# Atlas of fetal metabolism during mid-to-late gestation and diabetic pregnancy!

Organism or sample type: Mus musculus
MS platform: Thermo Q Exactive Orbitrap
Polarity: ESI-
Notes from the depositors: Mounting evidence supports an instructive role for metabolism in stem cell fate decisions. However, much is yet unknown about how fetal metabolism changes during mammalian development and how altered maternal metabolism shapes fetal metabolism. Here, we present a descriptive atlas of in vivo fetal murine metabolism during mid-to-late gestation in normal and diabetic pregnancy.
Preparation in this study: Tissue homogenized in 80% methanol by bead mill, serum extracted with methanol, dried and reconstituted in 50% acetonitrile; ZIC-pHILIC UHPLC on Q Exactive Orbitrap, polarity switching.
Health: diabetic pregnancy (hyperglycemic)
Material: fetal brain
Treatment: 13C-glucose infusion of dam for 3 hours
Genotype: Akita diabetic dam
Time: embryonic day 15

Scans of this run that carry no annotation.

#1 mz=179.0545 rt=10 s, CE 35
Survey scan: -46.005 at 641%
179.055, 1000 | 87.007, 661 | 176.192, 499 | 71.012, 429

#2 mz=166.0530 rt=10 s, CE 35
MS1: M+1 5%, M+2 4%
166.053, 1000 | 79.956, 328 | 68.994, 53 | 80.964, 27 | 122.966, 17

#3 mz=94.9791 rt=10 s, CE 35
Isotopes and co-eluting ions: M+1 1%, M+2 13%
76.969, 1000 | 94.979, 844

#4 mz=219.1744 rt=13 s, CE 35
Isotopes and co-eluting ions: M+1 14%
219.174, 1000 | 219.093, 11 | 219.268, 10 | 219.116, 7 | 219.246, 6

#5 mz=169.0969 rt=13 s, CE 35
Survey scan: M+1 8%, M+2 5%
169.097, 1000 | 125.096, 39 | 71.012, 39 | 161.862, 26 | 105.882, 25 | 81.933, 25

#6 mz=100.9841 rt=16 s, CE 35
56.994, 1000 | 60.992, 575 | 99.041, 64

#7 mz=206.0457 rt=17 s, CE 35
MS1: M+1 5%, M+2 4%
166.053, 1000 | 79.956, 69

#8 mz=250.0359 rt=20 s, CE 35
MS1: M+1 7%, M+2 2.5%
166.053, 1000

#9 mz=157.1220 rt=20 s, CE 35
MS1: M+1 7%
157.122, 1000 | 90.970, 169 | 113.059, 118 | 85.899, 33 | 119.944, 32 | 90.043, 29

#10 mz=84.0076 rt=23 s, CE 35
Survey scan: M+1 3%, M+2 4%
57.419, 1000 | 66.387, 875 | 65.884, 799 | 52.524, 773

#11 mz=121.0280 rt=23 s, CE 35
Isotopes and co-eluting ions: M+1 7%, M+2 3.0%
121.028, 1000 | 79.956, 326 | 94.992, 109 | 60.896, 95

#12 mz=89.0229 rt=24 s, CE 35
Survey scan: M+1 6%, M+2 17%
89.023, 1000 | 73.010, 93 | 75.037, 42

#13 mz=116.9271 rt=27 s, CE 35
116.927, 1000 | 60.992, 850 | 73.028, 596 | 72.968, 332 | 99.924, 138 | 61.013, 48

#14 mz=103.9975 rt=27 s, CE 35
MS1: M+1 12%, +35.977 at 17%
60.008, 1000 | 69.019, 59 | 90.964, 52 | 61.009, 49

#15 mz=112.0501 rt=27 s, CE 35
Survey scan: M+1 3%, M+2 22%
112.050, 1000 | 68.994, 182 | 107.113, 43 | 72.483, 37 | 52.541, 32

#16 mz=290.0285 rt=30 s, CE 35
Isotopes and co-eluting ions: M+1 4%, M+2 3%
166.053, 1000 | 160.074, 72 | 186.954, 71 | 61.987, 57 | 66.001, 55

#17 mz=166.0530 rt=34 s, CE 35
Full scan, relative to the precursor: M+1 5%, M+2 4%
166.053, 1000 | 79.956, 333 | 68.994, 43 | 80.964, 32 | 122.966, 19

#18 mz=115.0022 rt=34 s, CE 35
71.012, 1000 | 68.994, 133 | 115.002, 82 | 71.049, 40 | 59.012, 36

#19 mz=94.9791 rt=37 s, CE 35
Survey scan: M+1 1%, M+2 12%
76.969, 1000 | 94.979, 850

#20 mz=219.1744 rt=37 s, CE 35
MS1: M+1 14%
219.175, 1000 | 219.210, 13 | 219.258, 13 | 219.129, 11 | 219.099, 6

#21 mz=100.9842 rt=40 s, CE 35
56.994, 1000 | 60.992, 621 | 99.041, 49

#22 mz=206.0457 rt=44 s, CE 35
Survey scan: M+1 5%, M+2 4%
166.053, 1000 | 79.956, 59

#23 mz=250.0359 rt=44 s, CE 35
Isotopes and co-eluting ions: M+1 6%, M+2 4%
166.053, 1000

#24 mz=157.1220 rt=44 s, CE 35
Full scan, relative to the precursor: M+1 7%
157.122, 1000 | 90.970, 164 | 113.059, 99 | 74.992, 51 | 113.095, 38 | 123.039, 28 | 90.975, 27 | 106.067, 27 | 114.924, 25 | 50.946, 25

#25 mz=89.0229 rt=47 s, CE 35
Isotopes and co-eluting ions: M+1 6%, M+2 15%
89.023, 1000 | 73.010, 68 | 73.954, 39

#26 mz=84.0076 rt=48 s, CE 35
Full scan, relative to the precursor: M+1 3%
65.654, 1000 | 56.384, 758

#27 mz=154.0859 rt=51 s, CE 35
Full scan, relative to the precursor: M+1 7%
154.086, 1000 | 127.025, 246 | 84.915, 109 | 53.057, 89 | 126.063, 89 | 85.003, 89 | 109.897, 87 | 63.953, 81

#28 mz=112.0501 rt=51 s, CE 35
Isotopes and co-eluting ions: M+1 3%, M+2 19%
112.050, 1000 | 68.994, 276 | 58.079, 39 | 99.080, 34

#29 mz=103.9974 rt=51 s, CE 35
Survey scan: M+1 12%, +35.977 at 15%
60.008, 1000 | 77.084, 47 | 52.988, 43

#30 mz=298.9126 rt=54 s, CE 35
280.903, 1000 | 298.914, 198 | 214.914, 175 | 232.925, 125 | 166.054, 82 | 252.989, 55 | 79.940, 49 | 152.960, 46 | 75.875, 45 | 65.934, 43

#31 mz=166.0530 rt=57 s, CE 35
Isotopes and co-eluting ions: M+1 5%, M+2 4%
166.053, 1000 | 79.956, 324 | 68.994, 48 | 80.964, 26 | 122.966, 10

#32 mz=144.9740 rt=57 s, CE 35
56.994, 1000 | 101.059, 200 | 60.992, 173 | 100.984, 149 | 99.041, 102 | 83.049, 78 | 128.892, 64

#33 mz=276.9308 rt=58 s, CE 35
276.931, 1000 | 258.921, 201 | 234.108, 78 | 108.049, 67 | 109.941, 67 | 160.040, 62

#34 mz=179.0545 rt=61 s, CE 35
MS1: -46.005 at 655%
87.007, 1000 | 96.223, 733 | 152.845, 711 | 159.271, 674 | 68.786, 672 | 164.440, 660

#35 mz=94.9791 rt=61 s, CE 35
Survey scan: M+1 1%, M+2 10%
76.969, 1000 | 94.979, 805

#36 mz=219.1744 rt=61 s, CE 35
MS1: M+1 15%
219.175, 1000 | 219.265, 13 | 219.131, 9 | 219.096, 8 | 219.116, 7 | 219.220, 5

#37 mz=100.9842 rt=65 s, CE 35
56.994, 1000 | 60.992, 585 | 99.041, 46

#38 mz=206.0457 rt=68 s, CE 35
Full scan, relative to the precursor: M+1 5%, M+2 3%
166.053, 1000 | 79.956, 66

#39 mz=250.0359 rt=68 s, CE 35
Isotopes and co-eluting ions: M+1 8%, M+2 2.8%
166.053, 1000

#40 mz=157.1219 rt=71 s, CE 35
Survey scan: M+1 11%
157.122, 1000 | 90.970, 150 | 113.059, 101 | 141.022, 43 | 74.975, 34 | 108.900, 33 | 59.941, 28

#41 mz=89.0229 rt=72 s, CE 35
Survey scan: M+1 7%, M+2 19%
89.023, 1000 | 73.010, 83 | 50.694, 43 | 50.827, 36

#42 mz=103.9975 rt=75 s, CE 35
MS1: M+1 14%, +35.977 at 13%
60.008, 1000 | 70.205, 53 | 61.684, 48 | 97.013, 45 | 62.031, 42

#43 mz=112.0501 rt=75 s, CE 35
112.050, 1000 | 68.994, 276 | 91.244, 45 | 79.418, 42 | 88.337, 38 | 51.965, 35 | 85.713, 33 | 50.373, 30

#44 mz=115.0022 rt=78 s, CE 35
71.012, 1000 | 115.002, 82 | 71.049, 67 | 68.994, 61

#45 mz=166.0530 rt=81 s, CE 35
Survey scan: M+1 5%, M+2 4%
166.053, 1000 | 79.956, 368 | 68.994, 59 | 80.964, 25

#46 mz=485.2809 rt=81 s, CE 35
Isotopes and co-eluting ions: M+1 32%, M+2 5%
485.281, 1000 | 53.921, 49 | 53.918, 10 | 469.250, 6

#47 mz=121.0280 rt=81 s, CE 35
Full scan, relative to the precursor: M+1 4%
121.028, 1000 | 79.956, 259 | 93.033, 204 | 61.956, 106

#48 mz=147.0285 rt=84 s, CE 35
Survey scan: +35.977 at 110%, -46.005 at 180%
147.028, 1000 | 106.127, 770 | 87.008, 769

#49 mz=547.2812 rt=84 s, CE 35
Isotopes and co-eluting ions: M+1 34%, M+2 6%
485.281, 1000 | 53.921, 48

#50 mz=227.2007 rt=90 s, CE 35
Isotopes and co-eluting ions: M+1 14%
227.201, 1000 | 227.112, 15 | 227.238, 8 | 227.279, 7 | 227.154, 6

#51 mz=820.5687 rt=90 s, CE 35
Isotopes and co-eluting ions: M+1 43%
281.248, 1000 | 255.232, 912 | 124.999, 493 | 78.958, 231 | 152.994, 97 | 179.010, 83 | 163.015, 77 | 253.216, 59 | 282.251, 41

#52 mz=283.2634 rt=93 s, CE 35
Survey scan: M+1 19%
283.263, 1000 | 283.150, 8 | 283.200, 6 | 283.330, 6 | 283.211, 5

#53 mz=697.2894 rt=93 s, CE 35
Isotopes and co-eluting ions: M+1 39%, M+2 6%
60.992, 1000 | 297.125, 44 | 78.958, 32

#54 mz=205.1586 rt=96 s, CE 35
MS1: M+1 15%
205.159, 1000 | 205.235, 14 | 205.199, 8 | 205.090, 8

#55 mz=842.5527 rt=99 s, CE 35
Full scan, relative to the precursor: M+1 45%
255.232, 1000 | 303.232, 357 | 124.999, 193 | 78.957, 152 | 152.995, 108 | 253.216, 65 | 279.232, 58 | 259.242, 42 | 179.010, 39 | 165.091, 38

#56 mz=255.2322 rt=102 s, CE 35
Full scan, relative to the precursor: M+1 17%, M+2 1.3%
255.232, 1000 | 255.126, 14 | 255.277, 12 | 255.174, 7

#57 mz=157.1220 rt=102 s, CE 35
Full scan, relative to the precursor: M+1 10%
157.122, 1000 | 113.059, 7

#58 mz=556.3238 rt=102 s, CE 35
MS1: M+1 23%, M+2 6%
255.232, 1000 | 152.994, 701 | 78.958, 370 | 124.999, 225 | 180.018, 86 | 409.235, 63 | 96.968, 57 | 111.955, 54 | 163.015, 46 | 179.010, 41

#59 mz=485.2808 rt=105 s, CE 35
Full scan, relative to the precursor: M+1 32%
485.281, 1000 | 53.921, 49 | 53.918, 11 | 469.248, 6

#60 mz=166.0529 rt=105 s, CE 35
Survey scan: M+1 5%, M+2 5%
166.053, 1000 | 79.956, 359 | 68.994, 67 | 80.964, 31 | 150.008, 20

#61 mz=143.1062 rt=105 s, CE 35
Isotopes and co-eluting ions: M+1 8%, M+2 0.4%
143.106, 1000 | 143.150, 18 | 143.069, 11 | 143.128, 11 | 143.056, 8

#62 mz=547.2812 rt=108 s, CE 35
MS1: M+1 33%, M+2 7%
485.281, 1000 | 53.921, 48

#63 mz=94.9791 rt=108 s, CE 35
76.969, 1000 | 94.979, 815

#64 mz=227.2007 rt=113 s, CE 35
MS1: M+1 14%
227.201, 1000 | 209.165, 25

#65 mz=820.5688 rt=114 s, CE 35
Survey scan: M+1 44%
281.248, 1000 | 255.232, 904 | 124.999, 483 | 78.958, 228 | 152.995, 93 | 179.010, 71 | 163.015, 67 | 253.216, 53 | 282.251, 33

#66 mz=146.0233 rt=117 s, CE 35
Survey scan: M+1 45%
121.031, 1000 | 91.240, 911 | 76.117, 683 | 83.048, 675 | 69.927, 674

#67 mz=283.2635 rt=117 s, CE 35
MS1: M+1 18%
283.263, 1000 | 283.144, 12

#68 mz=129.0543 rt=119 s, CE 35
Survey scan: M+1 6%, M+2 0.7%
129.054, 1000 | 58.992, 337 | 68.994, 276 | 85.028, 118 | 101.060, 75

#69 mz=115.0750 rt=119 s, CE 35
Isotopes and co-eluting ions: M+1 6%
115.075, 1000 | 71.012, 11 | 105.925, 7 | 68.988, 6 | 84.882, 5

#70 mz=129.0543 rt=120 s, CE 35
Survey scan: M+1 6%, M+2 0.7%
85.064, 1000 | 86.068, 33

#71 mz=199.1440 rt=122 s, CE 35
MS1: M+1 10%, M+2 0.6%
181.133, 1000 | 128.995, 171 | 182.137, 53 | 135.044, 45 | 68.994, 45 | 58.993, 34

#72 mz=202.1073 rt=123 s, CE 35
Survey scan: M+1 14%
202.107, 1000 | 130.086, 516 | 158.117, 394 | 79.956, 304 | 80.964, 193 | 106.979, 140 | 114.091, 87 | 94.065, 73 | 140.107, 60 | 156.102, 28

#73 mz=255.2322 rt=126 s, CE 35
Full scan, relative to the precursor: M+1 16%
255.232, 1000 | 78.957, 7

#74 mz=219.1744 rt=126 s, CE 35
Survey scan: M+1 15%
219.174, 1000 | 172.060, 11 | 128.070, 11

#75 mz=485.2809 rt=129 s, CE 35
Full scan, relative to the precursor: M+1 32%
485.281, 1000 | 53.921, 50 | 53.918, 11 | 469.252, 5

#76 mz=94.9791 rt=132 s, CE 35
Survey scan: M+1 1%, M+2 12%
76.969, 1000 | 94.979, 819

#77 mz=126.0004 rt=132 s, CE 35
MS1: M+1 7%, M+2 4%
58.992, 1000 | 68.994, 870 | 84.993, 92 | 85.028, 90 | 56.979, 81 | 79.956, 51

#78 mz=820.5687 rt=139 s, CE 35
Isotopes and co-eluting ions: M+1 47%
281.248, 1000 | 255.232, 906 | 124.999, 440 | 78.958, 210 | 152.995, 88 | 179.011, 84 | 163.015, 69 | 253.216, 57

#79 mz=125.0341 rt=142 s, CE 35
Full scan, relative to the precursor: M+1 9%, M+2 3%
125.034, 1000 | 83.990, 400 | 56.979, 208 | 81.033, 53 | 106.862, 42

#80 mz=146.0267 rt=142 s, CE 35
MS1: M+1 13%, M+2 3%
87.007, 1000 | 59.013, 550 | 106.942, 493 | 85.028, 489 | 125.829, 467

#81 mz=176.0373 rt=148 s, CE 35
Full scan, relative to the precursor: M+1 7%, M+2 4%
98.023, 1000 | 128.034, 567 | 84.044, 427 | 176.037, 341 | 150.021, 48 | 61.911, 44 | 132.047, 43

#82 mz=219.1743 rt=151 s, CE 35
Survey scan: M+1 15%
219.174, 1000 | 130.930, 8

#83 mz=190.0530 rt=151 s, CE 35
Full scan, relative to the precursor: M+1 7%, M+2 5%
148.042, 1000 | 142.049, 722 | 96.080, 345 | 190.053, 312 | 98.060, 262 | 84.044, 250 | 112.039, 164 | 57.033, 129 | 172.133, 129 | 87.007, 105

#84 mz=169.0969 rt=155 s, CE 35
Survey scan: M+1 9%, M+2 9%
169.097, 1000 | 71.012, 103 | 125.096, 53 | 82.029, 40 | 97.028, 39 | 126.001, 34 | 153.062, 25 | 56.979, 24 | 135.022, 22 | 80.028, 21

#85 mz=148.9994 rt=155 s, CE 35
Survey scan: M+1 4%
149.000, 1000 | 78.958, 501

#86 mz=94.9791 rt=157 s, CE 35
76.969, 1000 | 94.979, 715

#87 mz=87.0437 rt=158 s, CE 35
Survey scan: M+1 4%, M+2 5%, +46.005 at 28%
87.044, 1000 | 82.604, 21 | 62.159, 20 | 71.944, 19 | 78.654, 18 | 75.790, 15

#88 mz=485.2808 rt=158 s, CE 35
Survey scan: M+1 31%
485.281, 1000 | 53.921, 45 | 242.982, 19 | 172.149, 9 | 84.965, 8 | 54.917, 7 | 63.982, 7

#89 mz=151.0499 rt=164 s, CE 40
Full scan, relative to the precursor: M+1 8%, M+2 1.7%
80.964, 1000 | 151.050, 544 | 108.044, 527 | 110.137, 211

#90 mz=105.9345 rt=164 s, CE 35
105.934, 1000 | 81.575, 32 | 78.160, 27 | 91.241, 26 | 57.924, 23 | 55.103, 22 | 62.401, 22

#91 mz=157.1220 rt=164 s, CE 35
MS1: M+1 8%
157.122, 1000 | 90.970, 198 | 113.059, 171 | 116.070, 166 | 128.016, 94 | 114.055, 72 | 101.005, 55 | 86.059, 44 | 134.972, 42 | 95.131, 33

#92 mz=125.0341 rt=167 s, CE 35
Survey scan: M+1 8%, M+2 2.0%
125.034, 1000 | 83.990, 115 | 56.979, 65 | 96.958, 40 | 61.012, 20

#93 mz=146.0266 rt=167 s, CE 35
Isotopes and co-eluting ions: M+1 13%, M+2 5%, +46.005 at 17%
87.007, 1000 | 59.012, 578 | 85.028, 569 | 106.957, 369 | 106.030, 311

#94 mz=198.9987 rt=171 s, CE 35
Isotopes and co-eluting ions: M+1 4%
128.995, 1000 | 68.994, 250 | 58.992, 204 | 146.986, 162 | 181.133, 129 | 57.974, 51

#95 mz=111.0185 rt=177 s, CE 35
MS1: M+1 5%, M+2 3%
111.019, 1000 | 83.012, 55 | 76.202, 20 | 72.731, 20 | 83.328, 18 | 50.845, 17 | 75.190, 17 | 51.304, 14 | 52.515, 14

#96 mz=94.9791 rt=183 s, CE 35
76.969, 1000 | 94.979, 620

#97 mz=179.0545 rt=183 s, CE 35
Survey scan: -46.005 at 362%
149.000, 1000 | 79.106, 947 | 114.119, 928 | 61.945, 886 | 73.010, 851 | 53.942, 806

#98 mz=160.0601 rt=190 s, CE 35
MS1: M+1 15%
160.060, 1000 | 88.039, 778 | 116.070, 344 | 60.992, 264 | 89.023, 210 | 59.012, 140 | 71.012, 135 | 72.044, 116 | 98.060, 109 | 72.968, 74

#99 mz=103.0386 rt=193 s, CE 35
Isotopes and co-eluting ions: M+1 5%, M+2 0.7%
103.039, 1000 | 57.033, 485 | 60.008, 65 | 59.012, 43 | 85.028, 24 | 101.023, 16

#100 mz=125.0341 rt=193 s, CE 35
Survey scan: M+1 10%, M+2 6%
125.034, 1000 | 83.990, 162 | 86.285, 120 | 67.831, 116 | 101.797, 111 | 100.415, 105 | 62.243, 104 | 118.762, 100 | 51.612, 90 | 56.881, 83

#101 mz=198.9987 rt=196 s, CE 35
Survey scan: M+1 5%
128.995, 1000 | 68.994, 260 | 58.992, 205 | 146.986, 150 | 181.133, 32

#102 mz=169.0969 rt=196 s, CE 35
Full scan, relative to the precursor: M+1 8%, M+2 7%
169.097, 1000 | 150.987, 103 | 142.123, 67 | 125.096, 60 | 82.029, 55 | 71.012, 44

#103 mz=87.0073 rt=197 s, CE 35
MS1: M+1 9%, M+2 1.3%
87.007, 1000 | 82.497, 83 | 79.337, 81 | 61.944, 69

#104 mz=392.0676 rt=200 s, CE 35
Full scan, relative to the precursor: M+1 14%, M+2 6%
88.039, 1000 | 218.102, 574 | 146.081, 398 | 71.012, 74 | 166.053, 41

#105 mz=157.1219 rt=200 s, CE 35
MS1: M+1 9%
157.122, 1000 | 112.039, 203 | 113.059, 143 | 90.970, 137 | 86.060, 129 | 128.016, 100 | 114.055, 57 | 101.005, 40 | 69.033, 36 | 140.862, 30

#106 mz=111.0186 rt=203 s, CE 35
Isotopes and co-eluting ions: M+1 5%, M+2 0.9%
111.019, 1000 | 83.012, 23

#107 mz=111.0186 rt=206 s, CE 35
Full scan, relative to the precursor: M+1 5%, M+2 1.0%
68.994, 1000 | 69.033, 81 | 72.893, 67 | 58.017, 65

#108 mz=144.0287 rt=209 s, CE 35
102.054, 1000 | 87.007, 624 | 59.012, 469 | 74.023, 383 | 117.082, 304

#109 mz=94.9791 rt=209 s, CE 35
76.969, 1000 | 94.979, 612

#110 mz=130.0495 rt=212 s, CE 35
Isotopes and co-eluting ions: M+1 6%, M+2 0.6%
88.039, 1000 | 130.049, 102

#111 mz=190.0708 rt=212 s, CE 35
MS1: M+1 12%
146.044, 1000 | 102.055, 477 | 74.023, 118 | 58.028, 80 | 190.070, 77 | 129.018, 74 | 71.012, 67 | 84.044, 58 | 89.023, 56 | 128.034, 54

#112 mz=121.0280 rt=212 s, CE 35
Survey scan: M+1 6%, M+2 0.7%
121.028, 1000 | 93.033, 100 | 82.042, 30

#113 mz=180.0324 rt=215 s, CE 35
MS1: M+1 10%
163.039, 1000 | 135.043, 689 | 151.015, 545 | 119.049, 349 | 62.963, 326 | 108.043, 298 | 72.992, 249

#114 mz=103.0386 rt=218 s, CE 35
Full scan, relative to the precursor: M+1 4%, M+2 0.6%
103.039, 1000 | 59.012, 930 | 57.033, 418 | 60.008, 131

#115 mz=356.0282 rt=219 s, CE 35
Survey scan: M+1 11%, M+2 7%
166.017, 1000 | 79.956, 37

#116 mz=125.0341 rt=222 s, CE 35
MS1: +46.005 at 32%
125.034, 1000 | 69.913, 403 | 50.907, 344

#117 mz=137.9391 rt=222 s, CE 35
73.028, 1000 | 91.241, 460 | 117.877, 408 | 74.451, 365 | 57.054, 343 | 54.418, 342 | 52.701, 325

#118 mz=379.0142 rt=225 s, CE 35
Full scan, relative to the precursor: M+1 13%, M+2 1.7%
89.023, 1000 | 117.018, 361 | 59.012, 299 | 71.012, 204 | 166.017, 113 | 160.060, 60 | 168.023, 42 | 135.028, 38 | 74.023, 38 | 116.034, 35
